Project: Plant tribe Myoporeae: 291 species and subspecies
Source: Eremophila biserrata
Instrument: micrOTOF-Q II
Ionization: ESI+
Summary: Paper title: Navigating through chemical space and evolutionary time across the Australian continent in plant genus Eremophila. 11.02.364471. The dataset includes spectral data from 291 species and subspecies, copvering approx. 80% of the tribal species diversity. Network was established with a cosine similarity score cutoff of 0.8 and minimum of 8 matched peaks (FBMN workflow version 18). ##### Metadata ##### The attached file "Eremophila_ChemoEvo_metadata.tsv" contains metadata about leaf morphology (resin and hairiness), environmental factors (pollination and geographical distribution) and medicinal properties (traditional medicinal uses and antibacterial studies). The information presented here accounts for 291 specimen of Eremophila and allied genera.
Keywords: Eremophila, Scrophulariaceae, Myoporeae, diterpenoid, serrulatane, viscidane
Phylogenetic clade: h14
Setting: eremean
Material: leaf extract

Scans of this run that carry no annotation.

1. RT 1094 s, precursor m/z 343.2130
+++ over 40% at m/z 145.101, 189.091.
++ 10 to 40% at m/z 117.071, 143.085, 157.101, 171.118, 175.077, 190.095, 199.148, 203.104.

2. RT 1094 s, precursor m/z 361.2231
+++ over 40% at m/z 189.091.
++ 10 to 40% at m/z 145.101, 175.073, 190.093, 199.148, 203.107, 283.207.
+ up to 10% at m/z 185.131, 213.163, 241.194.

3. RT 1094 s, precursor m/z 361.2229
+++ over 40% at m/z 189.091.
++ 10 to 40% at m/z 175.076, 190.094, 203.107, 213.161, 283.206.
+ up to 10% at m/z 145.103, 185.131, 199.148, 241.193.

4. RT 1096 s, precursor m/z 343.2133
+++ over 40% at m/z 145.102, 189.092.
++ 10 to 40% at m/z 131.085, 143.087, 157.101, 175.076, 185.130, 190.094, 199.145, 203.107.

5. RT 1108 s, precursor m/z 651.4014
+++ over 40% at m/z 297.187, 301.217, 315.193, 333.203.
++ 10 to 40% at m/z 189.094, 241.118, 298.187, 302.219, 316.199, 319.224.

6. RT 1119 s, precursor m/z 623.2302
+++ over 40% at m/z 605.232.
++ 10 to 40% at m/z 157.059, 281.218, 527.361, 545.218, 546.236, 573.239, 606.243, 607.255.

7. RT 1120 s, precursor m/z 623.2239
+++ over 40% at m/z 605.240.
++ 10 to 40% at m/z 543.563, 545.217, 546.274, 606.209.

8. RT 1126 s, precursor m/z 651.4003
+++ over 40% at m/z 297.184, 301.216, 315.197.
++ 10 to 40% at m/z 175.079, 189.090, 298.183, 302.220, 316.204, 319.221, 333.208.

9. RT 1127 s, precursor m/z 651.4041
+++ over 40% at m/z 315.194, 333.208.
++ 10 to 40% at m/z 189.092, 297.180, 298.193, 301.215, 302.221, 316.204, 319.224.
+ up to 10% at m/z 334.219.

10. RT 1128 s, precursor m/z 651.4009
+++ over 40% at m/z 301.218, 315.195.
++ 10 to 40% at m/z 187.077, 189.091, 297.187, 302.227, 316.197, 319.229, 333.202.
+ up to 10% at m/z 334.224.

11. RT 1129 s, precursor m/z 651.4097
+++ over 40% at m/z 301.215, 315.193, 333.205.
++ 10 to 40% at m/z 189.091, 297.187, 316.196, 319.227, 334.212.
+ up to 10% at m/z 213.089, 241.122.

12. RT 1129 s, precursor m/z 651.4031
+++ over 40% at m/z 315.192.
++ 10 to 40% at m/z 189.092, 297.183, 301.216, 316.204, 319.226, 333.212.
+ up to 10% at m/z 203.104, 302.213, 317.198.

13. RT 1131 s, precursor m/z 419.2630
+++ over 40% at m/z 205.085.
++ 10 to 40% at m/z 85.065, 191.096, 206.091, 317.211.
+ up to 10% at m/z 187.075, 219.112, 243.171, 257.196, 299.198.

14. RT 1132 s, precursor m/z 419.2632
+++ over 40% at m/z 205.085.
++ 10 to 40% at m/z 191.069, 206.086, 257.196, 299.193, 317.216.
+ up to 10% at m/z 161.095, 219.106, 243.174, 261.176.

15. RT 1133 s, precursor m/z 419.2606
+++ over 40% at m/z 205.084.
++ 10 to 40% at m/z 85.062, 219.102, 299.198, 317.211.
+ up to 10% at m/z 161.098, 191.074, 206.086, 206.111, 261.152.

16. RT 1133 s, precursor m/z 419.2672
+++ over 40% at m/z 205.085.
++ 10 to 40% at m/z 85.061, 161.093, 191.070, 206.092.
+ up to 10% at m/z 187.075, 219.111, 229.123, 299.195, 317.202.

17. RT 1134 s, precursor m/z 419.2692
+++ over 40% at m/z 205.086.
++ 10 to 40% at m/z 191.068, 206.087, 219.096.
+ up to 10% at m/z 85.061, 161.094, 192.101, 257.182, 299.200, 317.216.

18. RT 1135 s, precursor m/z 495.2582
+++ over 40% at m/z 177.055.
++ 10 to 40% at m/z 145.025, 178.059.
+ up to 10% at m/z 117.033, 145.061, 189.089, 189.157, 253.138.

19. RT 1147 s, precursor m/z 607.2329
+++ over 40% at m/z 305.221, 384.243, 405.274.

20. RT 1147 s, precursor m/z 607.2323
+++ over 40% at m/z 191.104, 257.171, 405.185.

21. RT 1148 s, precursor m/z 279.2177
+++ over 40% at m/z 67.055, 81.069, 95.084.
++ 10 to 40% at m/z 93.072, 109.101, 123.118.
+ up to 10% at m/z 69.070, 107.085, 110.105, 121.098.

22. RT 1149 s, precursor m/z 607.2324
+++ over 40% at m/z 547.229, 579.257.
++ 10 to 40% at m/z 161.123, 283.205.

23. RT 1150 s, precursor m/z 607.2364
+++ over 40% at m/z 547.222, 548.233, 579.251.

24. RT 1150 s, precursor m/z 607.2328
+++ over 40% at m/z 547.225.
++ 10 to 40% at m/z 547.332, 579.247.

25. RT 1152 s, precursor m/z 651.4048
+++ over 40% at m/z 315.194, 333.206.
++ 10 to 40% at m/z 189.097, 301.217, 302.220, 319.230.
+ up to 10% at m/z 297.183, 316.209, 317.200, 334.221.

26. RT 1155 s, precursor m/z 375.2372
+++ over 40% at m/z 189.091.
++ 10 to 40% at m/z 175.071, 190.094, 203.107.
+ up to 10% at m/z 145.100, 157.103, 171.105, 199.148, 213.168, 283.209.

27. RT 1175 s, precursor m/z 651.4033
+++ over 40% at m/z 297.187, 315.194.
++ 10 to 40% at m/z 189.089, 257.155, 298.188, 301.222, 316.195, 597.391, 633.419, 634.412.

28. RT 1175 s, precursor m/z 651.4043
+++ over 40% at m/z 189.092, 297.183, 315.194.
++ 10 to 40% at m/z 257.152, 298.187, 301.214, 316.195, 333.211, 615.399, 634.416.

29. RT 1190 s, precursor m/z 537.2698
+++ over 40% at m/z 315.087.
++ 10 to 40% at m/z 201.163, 316.089.
+ up to 10% at m/z 145.101, 159.116, 161.133, 202.170, 219.173.

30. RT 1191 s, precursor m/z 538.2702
+++ over 40% at m/z 315.086.
++ 10 to 40% at m/z 201.163, 316.089.
+ up to 10% at m/z 145.100, 202.164, 219.172, 220.173, 317.099.

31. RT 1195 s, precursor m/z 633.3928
+++ over 40% at m/z 189.092, 297.183.
++ 10 to 40% at m/z 175.081, 190.095, 203.105, 255.143, 283.200, 299.207, 301.213, 315.197.

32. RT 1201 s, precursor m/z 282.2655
+++ over 40% at m/z 69.070, 83.086, 97.102.
++ 10 to 40% at m/z 71.085, 81.070, 95.086, 100.075, 109.101, 114.092, 135.118.

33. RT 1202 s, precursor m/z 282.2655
+++ over 40% at m/z 69.069, 83.085, 97.100.
++ 10 to 40% at m/z 71.086, 81.069, 93.069, 95.086, 97.064, 100.075, 111.082.

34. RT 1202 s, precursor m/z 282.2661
+++ over 40% at m/z 69.070, 83.086, 95.084, 97.101.
++ 10 to 40% at m/z 71.085, 81.070, 97.066, 100.075, 114.092, 135.116.

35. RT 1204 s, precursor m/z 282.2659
+++ over 40% at m/z 69.070, 83.085, 97.102.
++ 10 to 40% at m/z 71.084, 81.070, 93.070, 95.085, 97.065, 100.076, 121.100.

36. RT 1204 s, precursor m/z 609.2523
+++ over 40% at m/z 591.254, 592.279.
++ 10 to 40% at m/z 241.233, 282.279, 291.159, 341.243, 549.245, 550.242.

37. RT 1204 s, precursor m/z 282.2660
+++ over 40% at m/z 69.070, 83.086, 93.069, 97.102, 100.076.
++ 10 to 40% at m/z 71.085, 81.069, 95.087, 111.081, 114.091.

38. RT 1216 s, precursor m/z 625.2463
+++ over 40% at m/z 133.089, 293.302, 521.272, 538.252, 565.236, 608.242.

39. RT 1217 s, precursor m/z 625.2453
+++ over 40% at m/z 521.257, 538.247, 565.245, 566.243, 581.273, 608.255.
++ 10 to 40% at m/z 521.357, 539.262, 607.255, 608.188.

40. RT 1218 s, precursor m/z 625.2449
+++ over 40% at m/z 538.247, 539.266, 565.255, 566.246, 581.274, 607.250.
++ 10 to 40% at m/z 567.247, 582.246, 608.256, 609.240.

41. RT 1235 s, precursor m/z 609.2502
+++ over 40% at m/z 591.252.
++ 10 to 40% at m/z 189.092, 277.212, 591.422, 592.250.

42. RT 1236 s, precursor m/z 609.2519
+++ over 40% at m/z 591.254.
++ 10 to 40% at m/z 123.152, 531.243, 559.204, 561.071, 577.220, 592.244, 593.302, 607.213.

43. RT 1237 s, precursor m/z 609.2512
+++ over 40% at m/z 591.254.
++ 10 to 40% at m/z 531.236, 592.257.
+ up to 10% at m/z 532.229, 550.261, 559.234, 593.274.

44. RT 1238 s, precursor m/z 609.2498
+++ over 40% at m/z 591.257.
++ 10 to 40% at m/z 531.236, 592.261.
+ up to 10% at m/z 532.239, 559.232, 577.239, 593.243, 593.289.

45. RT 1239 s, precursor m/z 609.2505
+++ over 40% at m/z 591.259.
++ 10 to 40% at m/z 531.241, 592.262.
+ up to 10% at m/z 559.227, 593.263.

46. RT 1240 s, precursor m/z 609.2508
+++ over 40% at m/z 591.258.
++ 10 to 40% at m/z 531.244, 592.261, 593.266.
+ up to 10% at m/z 559.236.

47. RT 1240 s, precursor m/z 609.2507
+++ over 40% at m/z 591.260.
++ 10 to 40% at m/z 531.233, 559.241, 592.261.
+ up to 10% at m/z 532.251, 593.263.

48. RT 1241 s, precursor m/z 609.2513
+++ over 40% at m/z 591.255, 592.263.
++ 10 to 40% at m/z 531.236.
+ up to 10% at m/z 559.231, 593.267.

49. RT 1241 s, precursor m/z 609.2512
+++ over 40% at m/z 591.258.
++ 10 to 40% at m/z 531.242, 592.260.
+ up to 10% at m/z 532.246, 559.231, 593.275.

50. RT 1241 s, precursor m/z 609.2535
+++ over 40% at m/z 591.256.
++ 10 to 40% at m/z 592.255.
+ up to 10% at m/z 531.238, 550.251, 559.241, 593.258.

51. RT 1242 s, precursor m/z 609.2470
+++ over 40% at m/z 591.259.
++ 10 to 40% at m/z 531.234, 592.261.
+ up to 10% at m/z 559.237, 593.266.

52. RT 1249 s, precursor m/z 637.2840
+++ over 40% at m/z 581.240.
++ 10 to 40% at m/z 525.177, 582.250.
+ up to 10% at m/z 338.037, 393.088, 583.250.

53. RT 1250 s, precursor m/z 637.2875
+++ over 40% at m/z 581.241.
++ 10 to 40% at m/z 582.247.
+ up to 10% at m/z 66.975, 301.262, 393.079, 393.129, 525.160, 526.257, 581.517, 583.258.

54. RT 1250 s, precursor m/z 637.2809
+++ over 40% at m/z 581.239, 582.248.
++ 10 to 40% at m/z 525.173, 582.325.
+ up to 10% at m/z 133.099, 185.175, 337.023, 393.072, 583.242, 583.372.

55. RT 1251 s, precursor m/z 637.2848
+++ over 40% at m/z 581.238.
++ 10 to 40% at m/z 525.195, 582.235, 583.246.
+ up to 10% at m/z 189.099, 337.013, 393.089.

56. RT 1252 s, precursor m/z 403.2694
+++ over 40% at m/z 189.091.
++ 10 to 40% at m/z 145.099, 175.077, 190.090, 203.106.
+ up to 10% at m/z 85.066, 213.191, 217.117, 283.203, 301.214.

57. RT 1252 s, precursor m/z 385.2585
+++ over 40% at m/z 189.091.
++ 10 to 40% at m/z 85.064, 145.101, 175.076, 190.095, 203.103.
+ up to 10% at m/z 176.078, 185.132, 199.146, 213.173.

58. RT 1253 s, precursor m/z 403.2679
+++ over 40% at m/z 189.090.
++ 10 to 40% at m/z 85.064, 203.106.
+ up to 10% at m/z 145.102, 175.077, 190.092, 199.145, 204.110, 283.209, 301.215.

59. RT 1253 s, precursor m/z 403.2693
+++ over 40% at m/z 189.091.
++ 10 to 40% at m/z 145.101, 175.076, 190.095, 203.108.
+ up to 10% at m/z 85.065, 204.105, 241.191, 283.203, 301.215.

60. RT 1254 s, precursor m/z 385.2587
+++ over 40% at m/z 189.091.
++ 10 to 40% at m/z 85.067, 145.102, 175.076, 190.094, 203.105.
+ up to 10% at m/z 117.068, 171.119, 185.128, 199.146.

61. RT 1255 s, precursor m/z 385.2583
+++ over 40% at m/z 189.091.
++ 10 to 40% at m/z 85.064, 145.101, 175.075, 190.094, 203.109.
+ up to 10% at m/z 117.072, 171.114, 199.146, 241.193.

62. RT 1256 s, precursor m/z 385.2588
+++ over 40% at m/z 189.090.
++ 10 to 40% at m/z 85.065, 145.101, 175.075, 190.094, 203.106.
+ up to 10% at m/z 117.070, 143.084, 159.114, 171.118.

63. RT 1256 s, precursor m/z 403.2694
+++ over 40% at m/z 189.091.
++ 10 to 40% at m/z 85.065, 145.101, 175.075, 190.094.
+ up to 10% at m/z 203.107, 213.161, 241.195, 283.204, 301.214.

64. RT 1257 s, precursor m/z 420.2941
+++ over 40% at m/z 189.089.
++ 10 to 40% at m/z 85.064, 190.096, 203.106, 301.218.
+ up to 10% at m/z 103.072, 145.103, 175.074, 283.212, 284.210.

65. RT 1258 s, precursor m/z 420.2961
+++ over 40% at m/z 189.091.
++ 10 to 40% at m/z 175.080, 203.105, 283.206, 301.215.
+ up to 10% at m/z 85.069, 190.099, 227.140, 227.184, 302.217.

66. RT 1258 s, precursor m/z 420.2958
+++ over 40% at m/z 189.092.
++ 10 to 40% at m/z 175.073, 190.095, 203.109, 301.211.
+ up to 10% at m/z 85.064, 145.103, 176.081, 283.205, 284.211.

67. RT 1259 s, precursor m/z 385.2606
+++ over 40% at m/z 189.090.
++ 10 to 40% at m/z 85.065, 145.099, 175.076, 190.096, 203.106.
+ up to 10% at m/z 131.082, 185.133, 199.144, 213.164.

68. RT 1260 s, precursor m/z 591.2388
+++ over 40% at m/z 283.208, 284.208.
++ 10 to 40% at m/z 175.072, 189.094, 241.196, 255.218, 315.206, 535.399, 553.446, 554.408.

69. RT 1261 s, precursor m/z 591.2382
+++ over 40% at m/z 189.089, 283.206.
++ 10 to 40% at m/z 203.101, 216.106, 226.203, 255.223, 284.208, 301.240, 575.369.

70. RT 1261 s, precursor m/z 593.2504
+++ over 40% at m/z 591.265.
++ 10 to 40% at m/z 272.007, 341.232, 389.423, 460.269.

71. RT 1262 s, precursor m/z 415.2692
+++ over 40% at m/z 189.091.
++ 10 to 40% at m/z 145.100, 175.077, 203.103.
+ up to 10% at m/z 69.072, 185.092, 189.185, 190.091, 284.199, 301.212.

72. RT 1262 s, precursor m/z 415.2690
+++ over 40% at m/z 189.089.
++ 10 to 40% at m/z 145.101, 175.071, 190.094.
+ up to 10% at m/z 69.067, 181.082, 203.105, 204.103, 301.211, 301.251.

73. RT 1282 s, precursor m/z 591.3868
+++ over 40% at m/z 189.097, 271.169, 273.179, 309.146, 555.358, 573.390, 574.369, 574.422, 574.484.
++ 10 to 40% at m/z 163.075.

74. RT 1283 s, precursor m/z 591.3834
+++ over 40% at m/z 189.092, 273.179, 573.390.
++ 10 to 40% at m/z 199.150, 274.196, 555.364, 555.442, 557.386, 574.410, 574.475.

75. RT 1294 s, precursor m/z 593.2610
+++ over 40% at m/z 189.094, 274.173, 339.195, 518.349, 533.259, 573.401, 574.407, 575.442.
++ 10 to 40% at m/z 147.069, 591.320.

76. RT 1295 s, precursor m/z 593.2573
+++ over 40% at m/z 157.104, 189.088, 275.162, 533.253, 534.249, 573.402, 574.398.
++ 10 to 40% at m/z 209.104, 301.219, 518.411.

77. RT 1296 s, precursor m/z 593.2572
+++ over 40% at m/z 189.094, 190.089, 533.240, 534.255, 555.381, 573.387, 574.394.
++ 10 to 40% at m/z 279.221, 533.504, 575.383.

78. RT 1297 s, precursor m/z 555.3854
+++ over 40% at m/z 189.091, 201.164.
++ 10 to 40% at m/z 95.082, 145.101, 161.130, 190.096, 203.108, 219.178, 301.215.
+ up to 10% at m/z 237.185.

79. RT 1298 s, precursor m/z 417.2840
+++ over 40% at m/z 189.092.
++ 10 to 40% at m/z 71.085, 99.083, 145.100, 190.096, 203.106, 301.216.
+ up to 10% at m/z 171.113, 175.076, 283.219.

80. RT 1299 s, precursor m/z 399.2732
+++ over 40% at m/z 189.091.
++ 10 to 40% at m/z 71.085, 99.081, 135.041, 145.098, 175.074, 190.095, 203.105.
+ up to 10% at m/z 131.085, 283.208.

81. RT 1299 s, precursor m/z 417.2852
+++ over 40% at m/z 189.091.
++ 10 to 40% at m/z 71.084, 99.080, 145.100, 175.078, 190.094, 203.105.
+ up to 10% at m/z 213.162, 283.207, 301.216.

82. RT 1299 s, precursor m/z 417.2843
+++ over 40% at m/z 189.092.
++ 10 to 40% at m/z 71.086, 99.080, 175.074, 190.094, 203.106.
+ up to 10% at m/z 145.100, 213.166, 283.212, 301.217.

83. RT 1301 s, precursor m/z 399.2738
+++ over 40% at m/z 189.092.
++ 10 to 40% at m/z 71.085, 99.081, 145.101, 175.074, 190.092, 203.106.
+ up to 10% at m/z 171.084, 173.096, 199.148.

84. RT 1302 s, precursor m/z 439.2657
+++ over 40% at m/z 439.280.
+ up to 10% at m/z 439.531.

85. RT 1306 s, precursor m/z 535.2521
+++ over 40% at m/z 165.126, 189.093, 219.178, 237.191.
++ 10 to 40% at m/z 95.087, 109.103, 181.129, 283.189.

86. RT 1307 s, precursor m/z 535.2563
+++ over 40% at m/z 95.089, 119.082, 131.107, 219.171, 237.176.
++ 10 to 40% at m/z 133.106, 149.130, 165.124, 199.128, 509.436.

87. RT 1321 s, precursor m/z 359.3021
+++ over 40% at m/z 71.085, 81.069, 85.100, 95.085.
++ 10 to 40% at m/z 67.055, 83.085, 97.101, 109.099, 123.116, 267.268.

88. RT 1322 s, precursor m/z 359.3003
+++ over 40% at m/z 71.085, 85.100, 95.087.
++ 10 to 40% at m/z 81.070, 83.085, 97.101, 99.117, 109.102, 267.266, 341.306.

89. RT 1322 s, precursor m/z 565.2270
+++ over 40% at m/z 217.157, 293.221, 503.248, 521.274, 522.255.
++ 10 to 40% at m/z 267.281.

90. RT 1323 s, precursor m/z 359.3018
+++ over 40% at m/z 71.085, 85.100, 95.085.
++ 10 to 40% at m/z 67.055, 69.069, 81.071, 97.101, 109.100, 111.115, 123.115.

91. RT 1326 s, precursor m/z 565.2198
+++ over 40% at m/z 503.250, 521.245.
++ 10 to 40% at m/z 123.110, 503.466.

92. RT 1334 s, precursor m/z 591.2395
+++ over 40% at m/z 161.152, 259.214, 260.212, 275.171, 313.273, 314.269, 333.251, 341.212, 575.397, 589.473.

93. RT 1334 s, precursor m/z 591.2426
+++ over 40% at m/z 241.200, 259.215, 260.194, 275.160, 277.211, 313.265, 341.209, 555.385, 557.407, 575.417.

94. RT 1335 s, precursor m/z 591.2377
+++ over 40% at m/z 189.092, 259.200, 275.159, 313.276, 341.204, 575.408.
++ 10 to 40% at m/z 205.086, 273.138, 277.251, 531.275.

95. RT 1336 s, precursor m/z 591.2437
+++ over 40% at m/z 205.084, 314.302, 341.249, 557.393, 575.404.
++ 10 to 40% at m/z 259.211, 275.158, 284.208, 531.241, 576.398.

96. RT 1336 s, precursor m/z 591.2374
+++ over 40% at m/z 259.201, 333.244, 341.207, 575.414, 576.416.
++ 10 to 40% at m/z 107.087, 133.120, 241.223, 557.421, 572.355.

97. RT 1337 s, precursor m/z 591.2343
+++ over 40% at m/z 147.119, 259.207, 275.161, 275.205, 313.270, 333.236, 341.203, 575.401.
++ 10 to 40% at m/z 191.063, 277.213.

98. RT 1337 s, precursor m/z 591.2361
+++ over 40% at m/z 161.140, 192.075, 205.088, 257.148, 259.203, 260.219, 287.159, 313.265, 333.235, 575.408.

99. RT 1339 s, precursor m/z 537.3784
+++ over 40% at m/z 219.173.
++ 10 to 40% at m/z 189.088, 190.097, 201.164, 220.174, 283.208.
+ up to 10% at m/z 147.114, 159.128, 161.130, 175.123.

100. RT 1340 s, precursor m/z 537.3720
+++ over 40% at m/z 219.175.
++ 10 to 40% at m/z 189.086, 201.161, 220.180.
+ up to 10% at m/z 85.062, 133.102, 145.099, 159.116, 161.132, 301.215.
